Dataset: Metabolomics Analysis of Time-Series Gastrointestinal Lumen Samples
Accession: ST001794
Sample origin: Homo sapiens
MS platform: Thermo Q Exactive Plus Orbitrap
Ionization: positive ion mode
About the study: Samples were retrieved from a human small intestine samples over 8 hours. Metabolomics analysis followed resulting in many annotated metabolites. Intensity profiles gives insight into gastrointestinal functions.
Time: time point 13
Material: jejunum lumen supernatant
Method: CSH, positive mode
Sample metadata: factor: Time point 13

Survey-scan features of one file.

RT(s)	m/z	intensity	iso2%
531	675.5922	1.6e5	-
531	214.9577	1.6e5	-
531	422.3281	1.4e5	-
531	768.6681	1.2e5	-
532	773.6234	6.9e5	21
532	772.6151	1.6e5	-
532	790.6010	3.4e5	-
535	158.0196	1.5e5	-
535	198.1971	1.2e5	-
535	214.1490	7.3e5	-
535	198.1775	3.3e5	-
535	414.8699	1.4e5	-
536	284.9113	1.5e5	-
536	142.0043	3.8e5	-
536	159.0272	1.4e5	-
537	214.1096	3.6e5	-
537	214.0679	1.8e5	-
537	196.1599	1.7e5	-
537	469.3305	1.3e5	-
537	291.2443	1.5e5	-
538	214.0347	7.2e5	-
538	210.0592	1.5e5	-
538	196.1807	1.6e5	-
540	424.8983	2.1e5	-
540	196.1621	1.2e5	-
541	196.1806	1.6e5	-
541	533.5286	4.0e5	-
542	1055.3022	3.3e5	68
542	1054.3020	2.9e5	-
542	865.6926	1.8e5	-
542	183.1945	1.2e5	-
543	449.1555	1.3e5	-
543	214.0305	6.2e5	-
544	198.1966	1.3e5	-
544	866.6954	1.3e5	-
544	135.1021	6.5e5	-
544	142.0043	3.9e5	-
545	214.1448	6.0e5	-
545	293.2487	5.3e5	-
545	745.6133	2.1e5	-
